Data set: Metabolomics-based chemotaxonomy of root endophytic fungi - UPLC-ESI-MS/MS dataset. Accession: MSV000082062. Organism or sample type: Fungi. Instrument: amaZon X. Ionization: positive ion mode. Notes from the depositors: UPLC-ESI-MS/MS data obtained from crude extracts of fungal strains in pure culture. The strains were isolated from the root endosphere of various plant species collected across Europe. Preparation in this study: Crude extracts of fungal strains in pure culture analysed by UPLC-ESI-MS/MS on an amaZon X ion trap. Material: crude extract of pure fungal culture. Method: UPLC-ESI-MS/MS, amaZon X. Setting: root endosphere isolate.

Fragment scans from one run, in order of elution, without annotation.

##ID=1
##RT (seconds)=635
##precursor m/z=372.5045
Peak m/z,int
116.151,25
117.115,3
268.248,2
282.314,19
283.256,100
284.235,21
300.257,54
301.300,6
310.294,4
327.286,12
328.269,2
329.176,3
335.262,2
336.213,3
353.234,5
354.321,18
355.040,5

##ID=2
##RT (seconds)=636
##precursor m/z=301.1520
Peak m/z,int
107.102,16
121.108,18
135.014,14
137.058,17
141.074,12
153.147,20
161.086,28
163.158,27
166.053,16
173.076,22
179.018,27
187.168,14
214.178,19
229.116,15
237.179,13
241.116,11
244.956,13
253.160,13
262.959,19
263.184,15
265.277,32
270.310,75
271.936,11
281.211,14
282.248,100
283.089,47
283.235,32
284.178,11

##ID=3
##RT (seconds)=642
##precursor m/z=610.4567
Peak m/z,int
196.089,8
264.146,3
282.296,10
300.245,6
301.204,3
318.211,6
328.265,3
332.185,4
343.169,3
388.026,3
408.262,3
499.337,4
536.397,4
537.404,3
549.242,8
549.449,3
564.523,100
565.483,75
566.485,15
567.303,5
574.390,6
577.244,6
590.429,3
591.226,6
591.482,3
592.458,8
593.245,10
594.366,3

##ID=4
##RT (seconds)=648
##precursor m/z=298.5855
Peak m/z,int
134.051,2
141.117,10
149.056,4
151.057,4
163.115,3
169.115,7
171.147,9
173.147,8
177.085,5
185.083,3
197.209,3
217.240,3
261.170,45
274.859,10
278.835,7
279.253,100
280.181,9
281.055,13

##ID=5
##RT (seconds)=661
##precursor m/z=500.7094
Peak m/z,int
233.145,3
236.083,6
237.148,4
249.132,3
295.109,2
359.084,5
389.228,5
397.334,2
399.227,3
419.225,12
421.204,6
443.160,2
445.051,2
455.134,3
457.272,5
464.275,2
465.269,4
469.207,5
481.329,24
482.374,62
483.285,100
484.268,31
484.904,2
485.263,22
492.235,3

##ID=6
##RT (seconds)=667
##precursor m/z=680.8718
Peak m/z,int
300.252,5
328.274,24
329.310,5
344.297,10
406.232,11
407.258,2
424.225,12
425.207,2
644.528,5
645.477,3
646.522,3
662.473,100
663.458,42
664.473,23

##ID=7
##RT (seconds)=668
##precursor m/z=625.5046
Peak m/z,int
196.069,24
210.117,10
214.115,29
281.113,39
350.111,9
355.104,8
399.192,8
413.216,15
425.202,8
485.159,9
513.297,29
527.164,15
549.146,8
561.122,8
563.402,20
579.310,19
580.135,14
580.413,12
581.218,9
582.249,11
584.276,8
589.303,13
598.267,27
606.265,25
607.296,100
608.330,33
609.308,23
614.700,10

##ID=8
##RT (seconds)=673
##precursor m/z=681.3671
Peak m/z,int
265.196,3
282.298,4
300.305,4
310.242,3
328.261,28
329.229,5
331.193,3
390.221,4
406.256,9
408.251,6
424.251,15
425.238,3
502.376,7
618.560,4
628.449,4
644.519,5
646.446,16
647.494,3
662.453,100
663.404,38
664.475,44
665.429,5

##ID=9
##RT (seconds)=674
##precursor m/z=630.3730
Peak m/z,int
282.286,16
292.283,11
294.223,18
300.217,8
301.131,6
310.318,13
313.183,5
318.243,8
328.344,17
332.329,6
344.276,6
354.269,8
356.249,13
372.214,65
373.230,12
374.296,100
375.301,18
538.543,7
550.434,58
551.334,16
551.518,8
568.598,7
594.353,16
610.431,54
611.440,31
612.464,43
613.398,20
614.513,7

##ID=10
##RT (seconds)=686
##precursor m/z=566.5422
Peak m/z,int
249.291,4
283.339,3
286.181,2
300.234,4
303.071,3
318.291,100
319.273,12
367.216,2
425.175,2
465.196,4
493.205,3
505.353,9
506.175,3
506.395,3
521.254,12
522.164,2
522.426,3
523.310,12
529.242,3
537.350,3
546.832,3
547.358,13
548.175,3
548.489,4
549.292,16
550.299,3

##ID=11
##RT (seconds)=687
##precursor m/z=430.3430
Peak m/z,int
147.014,5
160.959,2
303.156,2
305.110,2
309.252,6
311.267,100
312.274,17
314.257,2
339.275,2
364.234,3
367.286,2
371.155,2
384.266,3
386.090,3
392.192,3
393.293,5
394.257,5
410.328,21
411.257,39
412.228,15
413.135,4

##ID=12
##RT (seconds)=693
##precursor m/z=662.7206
Peak m/z,int
196.139,2
218.106,10
219.163,4
236.042,4
336.147,87
337.147,16
338.167,3
354.181,11
449.219,34
450.227,7
451.258,3
549.267,100
550.256,22
551.251,5

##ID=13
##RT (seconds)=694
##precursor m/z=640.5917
Peak m/z,int
186.140,12
196.118,100
197.124,12
214.076,49
215.066,5
314.054,4
399.199,3
427.268,25
428.306,7
445.203,4
527.225,33
528.314,11
612.320,13
613.253,5
621.267,6
622.321,2

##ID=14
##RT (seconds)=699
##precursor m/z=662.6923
Peak m/z,int
196.091,3
218.095,17
219.085,2
236.167,2
237.017,2
336.174,99
337.148,17
338.149,2
350.209,3
354.106,9
355.278,4
449.217,30
450.201,9
481.189,3
549.252,100
550.266,23
551.239,4
590.116,2
597.210,2
644.409,7
645.448,3

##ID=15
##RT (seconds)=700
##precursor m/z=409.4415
Peak m/z,int
171.110,4
185.123,7
195.143,12
211.129,4
213.099,26
214.016,4
223.085,6
225.092,4
227.097,9
237.122,5
249.093,5
251.110,8
263.157,10
265.119,12
267.144,100
268.109,14
291.219,6
292.164,4
293.136,5
295.192,18
303.190,5
307.145,11
309.170,40
310.166,16
321.208,30
322.124,9
391.259,22
392.146,5

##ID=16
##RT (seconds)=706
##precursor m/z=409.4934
Peak m/z,int
211.108,9
213.046,17
227.147,11
239.174,10
249.140,10
251.210,14
263.169,15
265.084,17
266.156,10
267.155,100
268.137,47
269.158,12
283.127,10
295.108,11
307.157,16
309.196,64
310.196,10
321.147,42
322.170,9
333.220,10
334.116,23
335.168,30
339.059,9
349.215,12
378.105,9
381.257,18
391.217,50
392.156,13

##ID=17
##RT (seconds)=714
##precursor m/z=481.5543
Peak m/z,int
177.037,3
275.053,2
283.131,17
354.235,4
355.205,100
356.212,19
371.237,6
372.205,16
421.430,3
462.299,4
463.307,3
464.269,5
464.813,5
465.287,48
466.285,4

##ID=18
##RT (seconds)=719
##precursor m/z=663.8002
Peak m/z,int
222.980,21
311.249,11
336.163,63
406.269,24
431.131,13
449.251,39
451.317,12
461.272,14
517.389,11
549.296,100
550.175,16
551.333,28
552.245,17
563.303,26
608.441,11
609.061,13
626.276,18
626.509,11
628.389,24
632.555,16
643.748,22
644.484,34
645.367,30
646.086,26
646.510,32
654.297,61
655.328,36
656.393,15

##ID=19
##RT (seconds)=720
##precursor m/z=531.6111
Peak m/z,int
192.054,14
266.246,28
272.147,8
274.069,11
281.084,7
285.115,9
287.053,17
292.116,77
306.959,24
328.210,39
331.230,12
349.023,12
365.022,28
367.178,8
410.116,8
434.021,7
450.242,12
453.397,9
484.241,22
485.323,100
487.417,70
489.116,27
497.273,13
511.255,9
512.432,6
513.246,39
514.209,10
529.271,7

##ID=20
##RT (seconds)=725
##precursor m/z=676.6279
Peak m/z,int
218.052,12
232.114,7
236.057,5
336.139,89
337.156,21
350.160,48
351.145,11
354.191,11
355.130,4
368.177,5
369.083,2
449.211,16
463.247,27
464.245,6
481.297,3
549.303,41
550.270,11
551.225,4
563.268,100
564.269,23
565.225,3
656.501,6
657.396,5
658.441,6
659.325,2

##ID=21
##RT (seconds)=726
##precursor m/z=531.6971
Peak m/z,int
193.062,22
219.112,4
233.150,4
249.094,65
250.130,11
277.167,7
287.130,6
289.177,100
289.931,5
290.203,32
295.196,61
296.209,5
331.300,4
332.231,4
349.152,5
353.189,4
386.181,3
451.206,7
485.253,3
487.098,4
493.147,4
495.025,4
497.208,3
503.428,4
512.389,17
513.365,41
514.367,5
515.069,4

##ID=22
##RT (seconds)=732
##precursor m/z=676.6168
Peak m/z,int
218.083,9
219.015,3
232.132,8
236.017,5
336.147,100
337.179,21
338.173,5
350.169,52
351.159,13
354.176,16
368.240,8
375.256,5
449.236,13
463.209,25
463.334,4
464.176,6
481.248,8
549.256,36
550.232,17
563.249,78
564.273,37
565.262,4
632.243,4
656.460,10
657.444,11
658.395,20
659.426,12
660.382,6

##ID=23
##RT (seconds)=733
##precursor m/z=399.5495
Peak m/z,int
147.085,15
201.149,11
242.195,10
252.149,17
253.150,17
254.256,8
255.197,15
270.212,18
271.198,25
272.163,13
293.211,10
294.188,20
295.198,25
296.200,11
298.174,8
309.231,10
312.234,31
313.202,90
314.272,26
323.161,8
327.225,9
328.291,12
350.239,26
351.308,14
377.316,11
379.296,100
380.312,62
381.210,19

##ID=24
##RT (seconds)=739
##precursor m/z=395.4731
Peak m/z,int
157.109,4
185.120,6
201.060,4
225.108,4
227.132,5
237.096,5
241.144,8
251.174,29
252.123,5
253.159,15
265.249,4
269.135,40
270.163,4
271.178,17
279.204,8
283.275,10
293.205,42
294.140,12
297.218,6
307.219,26
311.207,91
312.195,21
321.184,4
325.194,24
335.283,7
337.217,10
377.312,100
378.349,24

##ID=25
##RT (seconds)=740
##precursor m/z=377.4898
Peak m/z,int
129.092,15
135.055,6
142.095,13
143.112,7
155.030,6
157.103,58
159.107,73
171.104,100
183.046,12
185.130,24
197.117,34
199.106,11
209.147,8
211.090,9
223.131,10
224.124,8
225.179,13
237.132,7
250.112,6
251.114,31
253.159,27
254.214,6
265.165,9
269.266,6
293.173,35
294.120,6
307.124,9
321.174,5

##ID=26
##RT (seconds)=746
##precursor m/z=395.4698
Peak m/z,int
165.102,8
209.037,8
211.098,10
228.263,9
237.107,9
239.069,9
251.158,28
253.166,12
255.086,8
263.044,11
269.181,31
279.033,9
281.109,11
283.203,9
293.156,25
297.123,13
307.220,16
311.224,67
325.171,17
333.230,16
335.163,12
337.323,8
339.191,8
349.142,9
351.211,14
359.247,8
377.260,100
378.248,12

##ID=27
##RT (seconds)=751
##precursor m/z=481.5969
Peak m/z,int
355.193,100
356.168,28
357.355,2
453.329,14
453.431,2
463.129,2

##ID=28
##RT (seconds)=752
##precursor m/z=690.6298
Peak m/z,int
210.100,4
218.070,7
232.165,16
313.258,5
336.158,50
337.155,9
350.214,94
351.178,18
354.158,6
359.238,8
359.703,6
360.211,7
368.171,10
463.261,27
464.250,6
477.331,12
523.797,5
524.326,31
524.818,21
525.276,24
525.812,6
563.257,100
564.285,19
577.275,54
578.303,9
671.446,4
687.354,4
688.291,4

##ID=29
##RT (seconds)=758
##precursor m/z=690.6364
Peak m/z,int
210.155,4
218.089,4
232.095,18
250.180,4
336.135,53
337.112,11
350.191,100
351.170,13
354.129,4
368.143,10
369.191,3
463.231,26
464.268,8
477.169,6
477.338,2
478.291,3
563.279,66
564.257,23
565.173,3
577.266,56
578.302,17
670.343,3
671.254,6
672.449,5
673.408,7
688.319,19

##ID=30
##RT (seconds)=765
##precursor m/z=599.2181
Peak m/z,int
249.038,9
263.102,9
299.094,9
335.121,10
342.303,14
371.227,29
386.739,9
405.219,16
407.382,11
421.151,10
466.209,10
471.343,11
484.246,12
493.229,8
537.226,9
553.407,12
555.318,46
555.804,12
556.208,12
565.252,15
566.533,17
579.202,20
579.546,10
580.388,19
581.276,100
582.393,68
583.284,13
597.330,8

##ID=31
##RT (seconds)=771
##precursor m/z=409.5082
Peak m/z,int
161.180,13
171.097,16
173.085,19
183.078,14
187.103,17
197.131,17
201.079,21
211.152,22
215.122,16
225.151,16
227.122,24
229.128,87
231.107,25
239.148,18
265.183,15
267.176,40
269.120,22
283.142,34
285.138,58
321.165,32
325.223,15
333.216,14
339.172,51
351.189,16
373.295,15
381.272,56
391.274,100
392.189,30

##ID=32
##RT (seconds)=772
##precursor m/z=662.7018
Peak m/z,int
273.169,14
280.315,5
285.141,11
291.120,6
300.260,5
328.390,5
345.080,6
504.317,12
531.284,6
532.382,84
533.355,27
534.412,5
550.402,29
573.400,7
600.395,100
601.372,22
602.415,7
613.419,6
614.424,5
618.452,69
619.486,32
627.291,6
628.400,6
643.408,10
644.394,17
644.577,7
645.434,6
646.401,8

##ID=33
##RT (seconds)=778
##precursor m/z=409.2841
Peak m/z,int
201.106,9
209.112,20
223.137,8
225.105,9
227.135,15
229.111,9
239.202,8
243.136,12
247.154,9
249.155,21
257.161,10
265.137,8
266.129,8
267.148,50
268.119,9
269.171,11
283.141,22
284.145,100
285.149,59
286.131,13
307.209,8
325.187,15
337.249,8
351.233,17
365.233,10
389.263,8
391.278,37
392.270,12

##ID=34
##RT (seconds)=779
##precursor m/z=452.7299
Peak m/z,int
184.097,3
310.359,15
311.301,2
312.322,100
313.359,21

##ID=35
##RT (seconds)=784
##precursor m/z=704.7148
Peak m/z,int
210.094,3
232.125,16
233.085,4
250.066,4
350.161,100
351.184,19
368.145,8
369.114,2
477.231,25
478.244,7
495.329,3
577.286,100
578.235,24
579.280,4

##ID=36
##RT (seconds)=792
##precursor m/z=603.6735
Peak m/z,int
324.334,21
354.334,29
368.209,31
375.304,15
393.152,23
412.397,20
419.028,16
452.334,17
462.554,17
464.334,20
469.334,17
473.241,23
477.272,59
541.149,16
556.321,19
557.293,16
559.323,34
560.161,14
561.993,35
568.430,14
583.250,19
584.332,31
585.106,28
585.260,22
595.334,14
598.294,24
599.206,100
600.178,24

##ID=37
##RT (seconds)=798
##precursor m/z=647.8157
Peak m/z,int
235.042,12
273.109,19
287.181,12
328.302,13
329.137,11
339.136,11
367.197,17
384.308,12
385.179,35
441.287,100
442.247,18
452.335,13
479.218,11
521.266,11
535.299,34
586.311,12
590.411,11
591.288,76
592.275,34
603.355,13
605.267,25
615.336,16
628.130,22
628.464,15
629.370,26
630.440,28
637.607,14
646.281,31

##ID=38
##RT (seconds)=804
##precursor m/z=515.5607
Peak m/z,int
177.140,2
221.000,2
250.038,3
289.274,2
290.208,3
312.087,2
320.344,3
347.139,5
370.116,2
389.236,2
391.233,3
395.333,100
396.306,14
397.299,2
403.239,2
404.334,2
431.283,2
435.291,19
436.333,5
470.323,4
471.398,2
482.241,2
496.266,5
496.432,2
497.207,3
497.515,3
498.337,6
499.335,2

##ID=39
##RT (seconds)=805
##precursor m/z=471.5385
Peak m/z,int
151.066,10
172.133,21
187.022,8
188.022,6
249.025,7
288.296,10
288.773,9
292.972,6
315.198,7
336.102,6
347.223,9
360.250,6
375.180,11
386.225,12
402.242,9
410.209,7
411.383,9
414.354,10
424.147,5
425.310,9
428.249,7
430.185,9
435.522,10
437.679,6
452.343,100
453.280,39
455.242,9
469.179,7

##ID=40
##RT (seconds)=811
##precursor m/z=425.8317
Peak m/z,int
187.166,9
189.028,10
215.218,13
233.141,13
253.152,10
255.151,50
279.125,10
281.154,17
283.107,70
284.150,11
299.135,24
300.131,15
301.119,26
311.212,11
323.099,10
326.184,9
337.219,11
339.185,13
361.351,12
379.281,34
381.294,44
383.137,13
389.217,10
397.218,20
406.237,49
407.251,100
408.304,61
409.276,49

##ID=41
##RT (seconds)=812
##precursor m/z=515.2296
Peak m/z,int
233.142,12
249.170,16
257.162,25
283.176,22
303.041,14
329.331,20
343.254,18
361.071,15
379.242,11
385.223,12
391.260,100
392.212,15
395.348,30
435.378,69
436.362,21
455.305,14
457.145,13
458.324,12
467.250,12
470.255,12
471.086,16
481.243,13
495.225,34
496.321,60
497.320,33
497.935,12
498.196,14
513.236,72

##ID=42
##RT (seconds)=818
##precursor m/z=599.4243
Peak m/z,int
216.208,29
334.091,32
341.312,27
342.290,26
365.358,26
405.172,36
421.218,29
425.243,36
442.287,31
458.414,29
483.139,29
483.317,29
484.308,35
485.246,30
536.367,31
539.316,30
555.177,93
555.419,32
556.327,42
563.443,27
569.386,30
578.832,27
579.269,26
580.369,63
581.349,100
582.104,42
582.390,36
583.244,31

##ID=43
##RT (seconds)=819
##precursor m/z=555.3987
Peak m/z,int
247.178,2
249.228,2
300.238,3
303.231,3
304.098,2
369.241,3
371.196,3
378.307,20
385.299,3
397.186,3
437.264,2
439.315,36
440.292,6
485.046,2
511.217,2
519.331,3
535.377,6
536.252,6
536.641,3
537.359,100
538.396,45
539.391,4

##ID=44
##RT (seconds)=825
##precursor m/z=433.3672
Peak m/z,int
152.959,48
169.115,15
245.178,19
262.833,17
282.209,60
307.178,38
312.147,23
341.218,48
342.209,35
353.678,21
361.180,44
364.333,8
371.304,19
374.115,12
387.397,23
393.209,49
396.360,9
411.178,37
414.378,58
415.361,100
416.116,40

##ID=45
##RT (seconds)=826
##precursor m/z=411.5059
Peak m/z,int
135.062,10
147.061,7
161.063,10
173.024,17
191.057,14
215.146,10
227.182,10
229.155,12
241.136,16
245.087,5
251.193,10
269.130,25
270.094,6
279.140,7
283.230,5
285.104,9
287.187,19
291.179,7
309.161,8
325.167,5
341.239,15
353.234,100
354.171,21
392.373,6
393.271,15
394.317,16
395.336,5
403.709,7

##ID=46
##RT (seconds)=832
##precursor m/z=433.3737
Peak m/z,int
164.961,19
250.219,15
262.959,31
282.178,17
283.214,22
303.024,16
312.283,42
318.965,16
320.084,18
349.710,14
365.230,22
373.390,24
384.335,15
387.011,16
387.201,28
387.439,14
389.247,23
395.293,14
400.273,20
413.327,100
414.250,60
414.462,22
415.036,16
415.365,50
416.263,16
417.069,15
422.654,18
423.679,14

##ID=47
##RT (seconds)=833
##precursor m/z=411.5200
Peak m/z,int
173.036,9
189.111,12
191.126,25
197.096,8
217.151,12
227.131,10
229.135,10
241.125,12
251.109,9
255.198,12
267.162,13
268.125,11
269.128,26
283.120,15
285.145,26
286.097,12
287.089,20
326.238,9
341.207,18
350.217,14
351.274,8
353.241,100
354.230,21
375.284,11
383.248,11
392.328,15
393.240,86
394.310,13

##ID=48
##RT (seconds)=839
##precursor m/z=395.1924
Peak m/z,int
199.145,7
209.159,6
213.163,10
215.143,10
217.174,7
227.119,10
237.129,5
241.125,10
251.168,40
253.164,11
255.154,6
265.194,9
267.187,18
268.167,25
269.167,48
271.191,16
293.198,36
294.223,12
297.223,8
307.189,22
309.192,6
311.205,100
312.215,22
325.225,21
335.259,14
337.203,7
377.291,82
378.319,28

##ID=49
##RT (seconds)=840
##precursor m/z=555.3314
Peak m/z,int
270.294,6
298.310,5
311.230,7
312.201,3
371.156,3
439.293,100
440.333,29
457.310,5
471.379,2
493.233,2
508.425,2
511.324,4
537.349,61
538.363,24
539.364,4

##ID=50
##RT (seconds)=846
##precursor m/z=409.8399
Peak m/z,int
133.077,8
134.133,3
137.064,4
147.137,3
189.031,18
203.038,4
215.030,4
217.070,8
229.107,6
243.080,3
257.102,5
267.080,7
269.110,8
270.121,3
283.145,25
284.161,8
285.141,100
286.136,14
287.134,4
297.145,5
307.124,4
311.133,7
321.185,5
325.141,5
339.207,32
340.071,5
381.223,3
391.298,4

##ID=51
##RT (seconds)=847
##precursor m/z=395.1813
Peak m/z,int
173.033,9
211.143,15
213.097,10
229.120,12
241.222,9
249.176,10
251.210,29
253.195,8
265.085,9
267.139,21
268.122,32
269.152,41
271.148,11
283.172,9
291.160,8
293.216,32
297.174,9
307.225,19
311.196,100
312.215,10
323.196,14
325.263,11
335.318,12
339.203,8
375.219,37
376.230,16
377.277,61
378.302,16
